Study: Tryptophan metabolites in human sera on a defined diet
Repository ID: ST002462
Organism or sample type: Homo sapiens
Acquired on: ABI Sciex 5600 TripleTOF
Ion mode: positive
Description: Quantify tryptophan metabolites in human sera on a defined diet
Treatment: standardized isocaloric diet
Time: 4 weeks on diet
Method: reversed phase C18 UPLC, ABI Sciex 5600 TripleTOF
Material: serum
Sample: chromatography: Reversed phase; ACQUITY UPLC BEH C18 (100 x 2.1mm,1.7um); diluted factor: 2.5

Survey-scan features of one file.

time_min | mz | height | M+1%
0.69 | 140.082 | 3.2e2 | -
0.69 | 173.097 | 2.9e2 | -
0.69 | 115.097 | 1.6e2 | -
0.69 | 209.109 | 1.5e2 | -
0.69 | 279.195 | 1.3e2 | -
0.69 | 175.058 | 7.6e1 | -
0.73 | 197.123 | 1.1e3 | 14
0.73 | 170.110 | 1.1e3 | 19
0.73 | 335.167 | 9.0e2 | 28
0.73 | 413.320 | 8.8e2 | -
0.73 | 492.947 | 7.6e2 | -
0.73 | 177.080 | 7.2e2 | -
0.73 | 116.081 | 6.2e2 | -
0.73 | 423.098 | 4.7e2 | -
0.73 | 160.985 | 4.2e2 | -
0.73 | 477.971 | 3.0e2 | -
0.73 | 239.117 | 2.7e2 | -
0.73 | 146.179 | 2.7e2 | -
0.73 | 129.065 | 2.5e2 | -
0.73 | 292.954 | 2.4e2 | -
0.73 | 289.960 | 2.3e2 | -
0.73 | 172.077 | 2.2e2 | -
0.73 | 159.167 | 2.2e2 | -
0.73 | 185.062 | 1.9e2 | -
0.73 | 301.178 | 1.9e2 | -
0.73 | 351.145 | 1.8e2 | -
0.73 | 157.124 | 1.5e2 | -
0.73 | 256.993 | 1.4e2 | -
0.73 | 282.082 | 8.3e1 | -
0.77 | 114.077 | 9.9e2 | -
0.77 | 136.061 | 8.2e2 | -
0.77 | 287.106 | 3.6e2 | -
0.77 | 421.326 | 2.0e2 | -
0.77 | 214.081 | 1.9e2 | -
0.77 | 179.083 | 8.3e1 | -
0.88 | 258.929 | 1.0e3 | -
0.88 | 491.096 | 6.0e2 | 12
0.88 | 394.925 | 5.2e2 | -
0.88 | 395.089 | 5.2e2 | -
0.88 | 404.054 | 3.5e2 | -
0.88 | 361.828 | 2.2e2 | -
0.88 | 260.927 | 1.3e2 | -
0.96 | 320.075 | 6.5e2 | -
0.96 | 177.107 | 2.6e2 | -
1.00 | 208.120 | 1.5e2 | -
1.00 | 261.178 | 1.3e2 | -
1.04 | 204.108 | 4.0e2 | -
1.08 | 148.111 | 1.1e3 | -
1.08 | 219.072 | 9.9e2 | -
1.08 | 120.076 | 9.1e2 | -
1.08 | 145.064 | 8.4e2 | -
1.08 | 97.036 | 7.5e2 | -
1.08 | 215.995 | 7.5e2 | -
1.08 | 85.035 | 6.9e2 | -
1.08 | 259.044 | 4.4e2 | -
1.08 | 197.984 | 4.3e2 | -
1.08 | 99.052 | 3.3e2 | -
1.08 | 69.038 | 3.3e2 | -
1.08 | 262.008 | 3.1e2 | -
1.08 | 185.981 | 3.0e2 | -
1.11 | 96.969 | 9.6e2 | -
1.11 | 158.978 | 8.6e2 | -
1.11 | 130.979 | 6.8e2 | -
1.11 | 112.966 | 5.2e2 | -
1.11 | 225.282 | 3.6e2 | -
1.11 | 129.067 | 3.6e2 | -
1.11 | 89.947 | 3.5e2 | -
1.11 | 113.973 | 2.4e2 | -
1.11 | 149.038 | 2.4e2 | -
1.11 | 145.944 | 2.4e2 | -
1.11 | 143.046 | 2.1e2 | -
1.11 | 128.963 | 1.8e2 | -
1.11 | 97.974 | 1.6e2 | -
1.15 | 102.063 | 1.1e3 | -
1.15 | 56.053 | 7.7e2 | -
1.15 | 117.945 | 4.3e2 | -
1.15 | 391.335 | 3.9e2 | -
1.15 | 113.142 | 1.1e2 | -
1.19 | 78.784 | 1.1e3 | -
1.19 | 65.997 | 6.1e2 | -
1.23 | 220.137 | 3.9e2 | -
1.23 | 153.071 | 3.3e2 | -
1.23 | 115.097 | 2.2e2 | -
1.23 | 279.192 | 1.7e2 | -
1.31 | 206.009 | 6.4e2 | -
1.31 | 274.127 | 2.2e2 | -
1.34 | 148.056 | 1.1e2 | -
1.34 | 213.147 | 1.0e2 | -
1.38 | 215.040 | 4.8e2 | -
1.38 | 129.030 | 2.2e2 | -
1.38 | 187.081 | 8.6e1 | -
1.42 | 291.104 | 9.8e2 | 23
1.42 | 269.119 | 8.6e2 | -
1.42 | 84.050 | 6.3e2 | -
1.42 | 100.084 | 5.9e2 | 9
1.42 | 253.147 | 5.7e2 | -
1.42 | 113.044 | 5.5e2 | -
1.42 | 353.363 | 5.5e2 | -
1.42 | 154.099 | 5.2e2 | -
1.42 | 220.205 | 4.1e2 | -
